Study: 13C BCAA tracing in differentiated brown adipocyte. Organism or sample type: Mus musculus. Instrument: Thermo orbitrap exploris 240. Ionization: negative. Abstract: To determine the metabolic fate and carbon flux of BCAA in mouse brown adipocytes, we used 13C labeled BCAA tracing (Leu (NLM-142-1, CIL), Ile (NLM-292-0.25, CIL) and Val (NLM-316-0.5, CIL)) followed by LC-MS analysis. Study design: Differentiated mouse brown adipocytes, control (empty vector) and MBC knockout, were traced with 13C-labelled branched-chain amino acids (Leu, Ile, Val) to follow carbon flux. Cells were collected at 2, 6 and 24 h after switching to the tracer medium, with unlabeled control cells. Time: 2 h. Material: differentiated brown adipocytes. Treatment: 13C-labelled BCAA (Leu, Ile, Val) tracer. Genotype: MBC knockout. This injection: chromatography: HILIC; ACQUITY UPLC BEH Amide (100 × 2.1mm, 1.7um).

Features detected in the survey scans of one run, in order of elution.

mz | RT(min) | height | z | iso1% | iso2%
556.079 | 7.44 | 7.3e4 | - | - | -
115.004 | 7.45 | 3.1e5 | - | - | -
308.056 | 7.45 | 2.5e5 | - | - | -
258.039 | 7.45 | 1.4e5 | - | - | -
258.047 | 7.45 | 1.0e5 | - | - | -
330.038 | 7.45 | 6.9e4 | - | - | -
175.036 | 7.46 | 3.7e5 | - | - | -
240.871 | 7.46 | 1.9e5 | - | - | -
237.871 | 7.46 | 1.3e5 | - | - | -
272.089 | 7.46 | 1.3e5 | 1 | 10 | -
242.873 | 7.46 | 7.5e4 | - | - | -
155.002 | 7.48 | 8.5e5 | - | - | -
343.069 | 7.48 | 7.5e5 | 1 | 10 | -
374.066 | 7.48 | 3.3e5 | - | - | -
425.072 | 7.48 | 1.8e5 | - | - | -
365.051 | 7.48 | 1.2e5 | - | - | -
353.077 | 7.49 | 6.5e5 | 1 | 10 | -
238.870 | 7.49 | 1.3e5 | - | - | -
304.115 | 7.50 | 1.9e5 | 1 | 18 | -
375.059 | 7.50 | 1.2e5 | - | - | -
399.046 | 7.50 | 1.1e5 | - | - | -
320.056 | 7.50 | 8.5e4 | - | - | -
236.871 | 7.50 | 8.4e4 | - | - | -
239.872 | 7.50 | 8.0e4 | - | - | -
403.555 | 7.50 | 6.2e4 | - | - | -
110.985 | 7.52 | 6.2e5 | - | - | -
278.001 | 7.52 | 2.4e5 | - | - | -
78.959 | 7.52 | 2.3e5 | - | - | -
192.988 | 7.52 | 1.5e5 | - | - | -
274.992 | 7.52 | 8.9e4 | - | - | -
243.099 | 7.52 | 7.6e4 | - | - | -
188.963 | 7.52 | 7.5e4 | - | - | -
272.883 | 7.53 | 3.0e5 | - | - | -
195.906 | 7.53 | 2.2e5 | 1 | 10 | -
234.872 | 7.53 | 1.1e5 | - | - | -
296.973 | 7.53 | 6.3e4 | - | - | -
235.954 | 7.55 | 9.0e5 | - | - | -
482.145 | 7.55 | 2.1e5 | 1 | 19 | -
236.953 | 7.55 | 1.7e5 | 1 | 12 | -
307.115 | 7.55 | 8.0e4 | - | - | -
504.126 | 7.55 | 7.0e4 | - | - | -
313.931 | 7.56 | 3.5e5 | 1 | 18 | 11
440.132 | 7.56 | 1.6e5 | - | - | -
208.935 | 7.56 | 1.4e5 | - | - | -
225.099 | 7.56 | 1.3e5 | - | - | -
219.563 | 7.56 | 8.0e4 | - | - | -
516.054 | 7.56 | 7.0e4 | - | - | -
172.958 | 7.57 | 8.3e5 | - | - | -
232.979 | 7.57 | 1.4e5 | - | - | -
196.994 | 7.57 | 1.1e5 | - | - | -
154.947 | 7.57 | 1.1e5 | - | - | -
232.925 | 7.57 | 9.2e4 | - | - | -
173.957 | 7.57 | 8.5e4 | 1 | 19 | -
143.991 | 7.57 | 6.9e4 | - | - | -
154.062 | 7.59 | 2.3e5 | - | - | -
188.020 | 7.59 | 1.1e5 | - | - | -
96.960 | 7.60 | 2.7e5 | - | - | -
428.059 | 7.60 | 1.4e5 | - | - | -
152.023 | 7.60 | 6.6e4 | - | - | -
563.124 | 7.62 | 8.6e5 | 1 | 24 | -
88.988 | 7.62 | 8.3e5 | 1 | 3 | -
236.988 | 7.62 | 6.2e5 | - | - | -
537.097 | 7.62 | 5.2e5 | - | - | -
314.965 | 7.62 | 4.1e5 | - | - | -
111.009 | 7.62 | 3.7e5 | - | - | -
85.029 | 7.62 | 3.4e5 | - | - | -
312.856 | 7.62 | 3.2e5 | - | - | -
200.945 | 7.62 | 2.7e5 | - | - | -
288.950 | 7.62 | 2.2e5 | - | - | -
191.020 | 7.62 | 1.7e5 | - | - | -
308.855 | 7.62 | 1.3e5 | - | - | -
311.856 | 7.62 | 1.1e5 | - | - | -
282.948 | 7.62 | 1.0e5 | - | - | -
350.883 | 7.62 | 7.2e4 | - | - | -
466.005 | 7.62 | 6.9e4 | - | - | -
306.040 | 7.62 | 6.2e4 | - | - | -
444.023 | 7.63 | 3.8e5 | - | - | -
661.091 | 7.63 | 2.5e5 | - | - | -
429.058 | 7.63 | 2.0e5 | - | - | -
162.982 | 7.63 | 1.8e5 | - | - | -
178.963 | 7.63 | 1.2e5 | - | - | -
281.058 | 7.63 | 1.1e5 | - | - | -
112.012 | 7.63 | 8.9e4 | - | - | -
563.973 | 7.63 | 7.0e4 | - | - | -
320.828 | 7.63 | 6.5e4 | - | - | -
314.877 | 7.64 | 7.0e5 | - | - | -
336.859 | 7.64 | 5.2e5 | - | - | -
196.885 | 7.64 | 3.5e5 | - | - | -
292.895 | 7.64 | 2.4e5 | - | - | -
98.964 | 7.64 | 2.2e5 | - | - | -
97.959 | 7.64 | 1.9e5 | - | - | -
218.905 | 7.64 | 1.7e5 | - | - | -
456.808 | 7.64 | 1.7e5 | - | - | -
175.937 | 7.64 | 1.6e5 | - | - | -
232.883 | 7.64 | 1.4e5 | - | - | -
203.087 | 7.64 | 8.5e4 | - | - | -
302.534 | 7.66 | 5.9e5 | - | - | -
726.024 | 7.66 | 2.7e5 | 1 | 26 | -
127.031 | 7.66 | 1.3e5 | - | - | -
176.934 | 7.66 | 1.2e5 | - | - | -
